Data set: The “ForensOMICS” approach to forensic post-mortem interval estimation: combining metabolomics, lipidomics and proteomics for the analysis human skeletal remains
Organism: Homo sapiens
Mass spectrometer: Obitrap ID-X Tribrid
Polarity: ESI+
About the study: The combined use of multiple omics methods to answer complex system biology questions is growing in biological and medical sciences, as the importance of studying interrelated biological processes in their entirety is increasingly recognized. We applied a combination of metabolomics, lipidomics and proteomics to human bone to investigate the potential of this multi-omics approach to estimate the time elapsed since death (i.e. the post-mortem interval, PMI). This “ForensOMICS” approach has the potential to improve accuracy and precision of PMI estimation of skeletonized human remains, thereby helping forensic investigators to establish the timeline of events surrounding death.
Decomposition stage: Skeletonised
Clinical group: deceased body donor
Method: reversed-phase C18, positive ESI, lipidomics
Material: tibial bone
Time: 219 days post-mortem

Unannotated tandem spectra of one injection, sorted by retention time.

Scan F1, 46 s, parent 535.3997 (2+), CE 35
Intense [above 40% of base peak] at m/z 133.085, 173.459.
Moderate [10-40%] at m/z 177.112, 178.115, 180.265, 221.138, 290.811, 296.425, 312.722, 389.332.
Faint [below 10%] at m/z 102.067, 102.342, 103.146, 106.279, 112.591, 115.983, 126.118, 188.507, 195.052, 268.822.

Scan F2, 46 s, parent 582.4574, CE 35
Intense [above 40% of base peak] at m/z 89.059, 133.086, 450.692.
Moderate [10-40%] at m/z 96.005, 144.904, 310.092, 397.248, 418.487.

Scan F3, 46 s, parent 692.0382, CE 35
Intense [above 40% of base peak] at m/z 87.017, 89.059, 89.984, 184.866, 349.329, 350.867, 499.157, 504.259, 533.109, 542.911, 597.797.

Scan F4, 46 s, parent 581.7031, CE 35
Intense [above 40% of base peak] at m/z 83.003, 89.059, 90.103, 120.025, 219.026, 278.047, 280.959, 321.759, 342.189, 385.055, 391.192.

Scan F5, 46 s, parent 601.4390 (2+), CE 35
Intense [above 40% of base peak] at m/z 133.086, 173.455, 173.465.
Moderate [10-40%] at m/z 116.406, 148.238, 157.048, 177.112, 238.458, 244.614, 258.218, 259.295, 312.467, 352.775, 362.564, 371.788, 385.453, 417.261, 652.273, 921.691, 1158.545.
Faint [below 10%] at m/z 139.330, 149.205.

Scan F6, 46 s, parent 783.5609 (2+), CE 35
Intense [above 40% of base peak] at m/z 147.357, 173.460.
Moderate [10-40%] at m/z 133.086, 147.338, 147.347, 147.366, 147.376, 162.993, 187.755, 198.134, 232.576, 266.987, 300.177, 316.652, 325.609, 408.857, 416.142, 524.085, 704.848, 935.391, 978.184, 1522.059.

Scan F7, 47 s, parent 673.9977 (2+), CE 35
Intense [above 40% of base peak] at m/z 173.461.
Moderate [10-40%] at m/z 133.085, 241.216, 459.280, 460.283, 1128.930, 1300.930, 1301.929.
Faint [below 10%] at m/z 131.633, 132.397, 143.247, 159.374, 171.226, 177.112, 214.816, 221.138, 242.219, 265.160, 318.902, 587.129, 1081.699, 1085.368.

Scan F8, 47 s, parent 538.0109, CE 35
Intense [above 40% of base peak] at m/z 89.059, 345.186.
Moderate [10-40%] at m/z 86.026, 103.039, 197.824, 211.834, 356.750.

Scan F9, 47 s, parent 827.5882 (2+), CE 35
Intense [above 40% of base peak] at m/z 173.463.
Moderate [10-40%] at m/z 173.454, 833.090, 966.561, 1434.592, 1609.092.
Faint [below 10%] at m/z 145.889, 148.019, 150.073, 157.980, 159.891, 183.091, 190.223, 211.002, 261.132, 438.403.

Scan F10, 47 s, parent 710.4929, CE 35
Intense [above 40% of base peak] at m/z 89.060, 131.070, 215.886, 283.262, 401.892, 600.331.

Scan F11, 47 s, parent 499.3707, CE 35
Intense [above 40% of base peak] at m/z 83.064, 133.086, 164.920, 177.112, 186.009, 291.326, 294.878, 332.829, 434.454.
Moderate [10-40%] at m/z 105.070, 125.170, 255.719, 405.446.

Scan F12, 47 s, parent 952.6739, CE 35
Intense [above 40% of base peak] at m/z 95.054, 106.924, 121.149, 143.971, 191.150, 215.832, 266.723, 387.787, 458.085.

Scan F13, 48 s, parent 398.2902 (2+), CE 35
Intense [above 40% of base peak] at m/z 173.455, 173.465.
Moderate [10-40%] at m/z 99.384, 104.839, 105.091, 106.066, 107.011, 115.013, 119.857, 136.611, 164.921, 256.928, 258.495, 264.239, 300.833, 311.348, 393.387, 455.943, 515.003, 558.447, 564.281, 725.128.

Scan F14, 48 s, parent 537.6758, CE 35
Intense [above 40% of base peak] at m/z 89.059, 133.086, 175.210, 285.825, 337.167, 370.125, 401.111, 448.298, 502.604.
Moderate [10-40%] at m/z 134.107.

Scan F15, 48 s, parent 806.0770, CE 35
Intense [above 40% of base peak] at m/z 89.059, 133.085, 142.008, 162.138, 208.763, 264.231, 616.842.
Moderate [10-40%] at m/z 89.053, 99.078, 101.051, 119.072, 189.190.

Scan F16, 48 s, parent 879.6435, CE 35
Intense [above 40% of base peak] at m/z 133.085, 177.112, 879.643.
Moderate [10-40%] at m/z 104.115, 139.990, 141.047, 173.991, 188.948, 194.104, 295.834, 297.721, 403.162, 608.677.

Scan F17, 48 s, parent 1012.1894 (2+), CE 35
Intense [above 40% of base peak] at m/z 173.459.
Moderate [10-40%] at m/z 173.468, 1598.118.
Faint [below 10%] at m/z 156.161, 171.581, 174.709, 185.327, 221.137, 223.835, 258.671, 293.296, 303.585, 313.830, 315.771, 344.634, 425.194, 539.107, 558.076, 829.475, 1229.377.

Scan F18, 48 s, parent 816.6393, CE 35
Intense [above 40% of base peak] at m/z 89.059, 108.944, 137.069, 160.849, 236.942, 566.135, 575.212, 734.342.

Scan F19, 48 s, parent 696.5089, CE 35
Intense [above 40% of base peak] at m/z 87.048, 89.059, 138.964, 177.112, 609.370.

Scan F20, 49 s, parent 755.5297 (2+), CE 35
Intense [above 40% of base peak] at m/z 173.461.
Moderate [10-40%] at m/z 144.602, 147.345, 147.353, 147.363, 147.374, 148.786, 185.234, 243.353, 469.553, 547.199, 557.986, 589.943, 690.084, 709.921, 809.930, 840.877, 855.474, 955.116, 1429.705, 1464.686.
Faint [below 10%] at m/z 178.434.

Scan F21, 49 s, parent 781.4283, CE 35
Intense [above 40% of base peak] at m/z 89.015, 89.126, 94.063, 95.000, 98.093, 135.172, 143.832, 207.818, 262.088, 280.331.

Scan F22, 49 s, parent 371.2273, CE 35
Intense [above 40% of base peak] at m/z 82.948, 89.059, 101.060, 112.097, 129.054, 147.064, 164.920, 306.905, 319.993.

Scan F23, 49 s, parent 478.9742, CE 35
Intense [above 40% of base peak] at m/z 89.059, 181.928, 258.025, 349.358, 418.194.

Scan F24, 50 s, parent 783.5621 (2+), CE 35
Intense [above 40% of base peak] at m/z 173.458.
Moderate [10-40%] at m/z 172.305, 173.467, 321.730, 334.099, 351.901, 515.162, 674.861, 686.409, 1522.049.
Faint [below 10%] at m/z 131.869, 132.866, 138.520, 151.057, 154.785, 158.905, 170.033, 209.858, 260.809, 265.772, 373.799.

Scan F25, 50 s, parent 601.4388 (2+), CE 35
Intense [above 40% of base peak] at m/z 173.462.
Moderate [10-40%] at m/z 133.085.
Faint [below 10%] at m/z 112.671, 132.810, 134.089, 139.808, 140.340, 160.105, 163.704, 177.112, 186.058, 197.456, 203.967, 256.374, 286.704, 394.788, 417.259, 578.323, 627.618, 994.635, 1024.787, 1057.621.

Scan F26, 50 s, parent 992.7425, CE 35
Intense [above 40% of base peak] at m/z 125.070, 140.029, 145.959, 169.090, 196.972, 220.835, 231.844, 266.801, 415.443, 524.740, 637.737.

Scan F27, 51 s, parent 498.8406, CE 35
Intense [above 40% of base peak] at m/z 89.059, 133.086, 164.920, 283.175, 294.878, 362.867.
Moderate [10-40%] at m/z 75.943, 105.070, 114.981, 274.344.

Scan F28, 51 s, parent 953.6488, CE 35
Intense [above 40% of base peak] at m/z 101.870, 114.107, 124.862, 127.038, 133.054, 152.005, 210.084, 299.365, 470.334, 479.992, 515.254, 563.713, 666.432, 708.350, 722.325, 779.146, 812.339.

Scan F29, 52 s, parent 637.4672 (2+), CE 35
Intense [above 40% of base peak] at m/z 133.086, 173.457, 173.466.
Moderate [10-40%] at m/z 123.986, 126.436, 142.217, 149.110, 150.913, 155.574, 175.374, 180.673, 183.365, 230.448, 388.422, 404.653, 465.331, 485.604, 750.435, 899.507, 945.659, 976.512, 1218.935.

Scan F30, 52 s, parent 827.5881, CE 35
Intense [above 40% of base peak] at m/z 89.060, 90.907, 104.086, 104.114, 113.939, 115.110, 116.977, 117.033, 122.142, 127.106, 170.134, 528.169, 569.898, 646.898, 680.866, 761.550, 783.254.

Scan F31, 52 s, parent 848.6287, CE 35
Intense [above 40% of base peak] at m/z 89.059, 133.086, 160.183, 178.953, 179.100, 225.231, 251.754, 254.759, 261.158, 267.240, 358.891, 467.961, 493.674, 549.997, 564.792, 617.329.

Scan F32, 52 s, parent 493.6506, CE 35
Intense [above 40% of base peak] at m/z 89.060, 99.101, 133.085, 146.155, 369.211, 454.853, 486.115.

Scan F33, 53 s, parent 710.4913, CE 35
Intense [above 40% of base peak] at m/z 89.060, 133.087, 177.113.
Moderate [10-40%] at m/z 86.930, 93.883, 103.983, 212.780, 234.992, 332.011, 629.353.

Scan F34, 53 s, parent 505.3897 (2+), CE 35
Intense [above 40% of base peak] at m/z 173.457, 173.466.
Moderate [10-40%] at m/z 101.917, 133.086, 136.272, 140.039, 157.497, 164.920, 194.400, 296.126, 441.610, 496.511, 587.685, 968.039.
Faint [below 10%] at m/z 113.620, 123.846.

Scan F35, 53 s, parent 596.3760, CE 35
Intense [above 40% of base peak] at m/z 79.920, 89.059, 108.875, 133.086, 165.073, 234.878, 250.783, 492.030.

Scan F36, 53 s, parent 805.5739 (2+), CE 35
Intense [above 40% of base peak] at m/z 173.460.
Moderate [10-40%] at m/z 805.584.
Faint [below 10%] at m/z 135.354, 137.034, 146.598, 155.819, 164.530, 174.191, 227.934, 255.546, 268.197, 814.659, 1597.208.

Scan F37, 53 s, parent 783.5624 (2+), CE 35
Intense [above 40% of base peak] at m/z 173.462.
Moderate [10-40%] at m/z 135.603, 149.603, 162.261, 174.327, 235.741, 357.904, 466.060, 506.466, 619.176, 631.270, 777.627, 820.661, 897.249, 1363.029, 1384.037.

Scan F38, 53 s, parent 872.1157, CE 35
Intense [above 40% of base peak] at m/z 93.014, 99.871, 106.978, 122.149, 125.029, 176.843, 214.889, 225.899, 302.952, 852.299.

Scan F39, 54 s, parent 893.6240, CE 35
Intense [above 40% of base peak] at m/z 97.129, 133.860, 154.838, 190.155, 204.161, 302.910, 348.391, 418.715, 464.830, 493.987, 558.419, 592.971.

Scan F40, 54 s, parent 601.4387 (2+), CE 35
Intense [above 40% of base peak] at m/z 173.463.
Moderate [10-40%] at m/z 133.086, 173.454, 177.112.
Faint [below 10%] at m/z 129.296, 130.787, 134.089, 134.882, 139.295, 141.040, 145.914, 162.508, 182.596, 185.863, 204.192, 267.857, 349.551, 417.260, 508.090, 603.366, 625.062, 975.457.

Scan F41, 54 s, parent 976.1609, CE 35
Intense [above 40% of base peak] at m/z 111.055, 132.061, 143.845, 169.984, 183.208, 196.922, 232.246, 283.853, 565.479, 574.935, 616.181, 941.913.

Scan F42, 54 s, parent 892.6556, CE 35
Intense [above 40% of base peak] at m/z 133.086, 140.133, 157.134, 215.082, 227.087, 334.145, 365.725, 368.940, 377.722, 663.230, 786.006, 892.657.

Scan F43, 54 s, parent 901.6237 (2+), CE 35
Intense [above 40% of base peak] at m/z 173.463.
Moderate [10-40%] at m/z 173.454, 308.230, 1377.626, 1673.186.
Faint [below 10%] at m/z 147.729, 157.338, 199.291, 209.846, 221.898, 288.585, 298.339, 380.979.

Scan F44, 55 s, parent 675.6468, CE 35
Intense [above 40% of base peak] at m/z 89.059, 133.086.
Moderate [10-40%] at m/z 166.903, 177.112, 225.175.

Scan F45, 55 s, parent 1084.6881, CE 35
Intense [above 40% of base peak] at m/z 130.878, 156.010, 159.163, 304.092, 372.884, 658.396, 703.836.

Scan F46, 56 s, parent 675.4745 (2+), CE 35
Intense [above 40% of base peak] at m/z 173.459.
Moderate [10-40%] at m/z 133.085, 173.468, 380.580, 473.363, 973.549, 1121.785.
Faint [below 10%] at m/z 119.598, 125.716, 129.796, 132.084, 168.106, 189.425, 261.710, 287.231, 315.859, 397.887, 402.425, 527.284, 710.552.

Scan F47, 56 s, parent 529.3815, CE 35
Intense [above 40% of base peak] at m/z 81.957, 89.059, 133.086, 133.857, 156.030, 171.066, 256.309, 320.954, 338.404, 340.675.

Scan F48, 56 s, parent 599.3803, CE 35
Intense [above 40% of base peak] at m/z 89.059, 133.086.
Moderate [10-40%] at m/z 80.876, 177.112, 432.866, 484.259, 534.756, 580.025.

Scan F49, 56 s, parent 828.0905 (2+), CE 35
Intense [above 40% of base peak] at m/z 173.459.
Moderate [10-40%] at m/z 147.333, 147.343, 147.352, 147.361, 147.372, 159.683, 170.898, 173.707, 180.470, 202.485, 227.478, 414.778, 437.405, 499.903, 502.948, 664.924, 717.537, 1008.959, 1547.249, 1610.100.

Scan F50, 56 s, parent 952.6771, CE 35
Intense [above 40% of base peak] at m/z 109.083, 125.168, 187.811, 269.976, 287.163, 416.743, 422.952, 700.400, 719.874.

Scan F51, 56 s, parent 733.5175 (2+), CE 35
Intense [above 40% of base peak] at m/z 173.459.
Moderate [10-40%] at m/z 160.215, 210.721, 244.861, 304.816, 313.880, 365.134, 1052.112, 1054.842.
Faint [below 10%] at m/z 129.024, 130.227, 148.092.

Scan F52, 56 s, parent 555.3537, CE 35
Intense [above 40% of base peak] at m/z 89.059, 133.085.
Moderate [10-40%] at m/z 88.011, 279.883, 421.379.

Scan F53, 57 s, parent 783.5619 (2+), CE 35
Intense [above 40% of base peak] at m/z 173.457.
Moderate [10-40%] at m/z 165.170, 173.467, 232.209, 250.096, 256.811, 292.522, 297.311, 308.150, 365.499, 389.489, 390.325, 541.898, 1256.475.
Faint [below 10%] at m/z 140.376.

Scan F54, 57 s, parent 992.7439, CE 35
Intense [above 40% of base peak] at m/z 170.043, 198.166, 270.725, 360.714, 838.098.

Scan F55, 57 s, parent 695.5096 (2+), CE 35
Intense [above 40% of base peak] at m/z 147.358, 173.462.
Moderate [10-40%] at m/z 133.821, 146.188, 147.329, 147.339, 147.348, 147.367, 147.377, 148.320, 150.471, 152.965, 155.520, 180.810, 329.773, 402.118, 410.885, 414.640, 780.018, 820.228, 1024.526, 1249.635.

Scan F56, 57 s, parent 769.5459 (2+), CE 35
Intense [above 40% of base peak] at m/z 133.086, 173.459.
Moderate [10-40%] at m/z 177.112, 193.408, 221.138, 341.341, 385.367, 429.644, 432.450, 761.533, 769.545, 803.395, 860.647, 875.240, 1004.623, 1124.817, 1374.880, 1397.628.
Faint [below 10%] at m/z 223.721, 265.164, 287.492, 353.216.

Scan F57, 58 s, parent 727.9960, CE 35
Intense [above 40% of base peak] at m/z 89.060, 133.087, 154.004, 172.149, 176.794, 279.072, 324.655, 351.688, 396.842, 610.747, 654.021, 656.116.

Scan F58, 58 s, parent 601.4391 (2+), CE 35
Intense [above 40% of base peak] at m/z 173.462.
Moderate [10-40%] at m/z 133.085, 177.112, 263.189, 442.160, 503.146, 603.412, 610.457, 1146.794.
Faint [below 10%] at m/z 144.831, 164.920, 171.083, 171.267, 181.342, 197.791, 206.555, 255.867, 257.234, 385.799, 391.427, 402.804, 647.233.

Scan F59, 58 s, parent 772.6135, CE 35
Intense [above 40% of base peak] at m/z 89.059, 133.086, 147.848, 160.114, 228.187, 241.216, 263.979, 286.691, 299.808, 434.493, 458.078.
Moderate [10-40%] at m/z 96.012, 143.959.

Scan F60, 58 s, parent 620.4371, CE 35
Intense [above 40% of base peak] at m/z 620.441.
Moderate [10-40%] at m/z 89.060, 102.869, 121.065, 197.146, 233.190, 277.216, 316.693, 377.013, 491.283, 603.411.
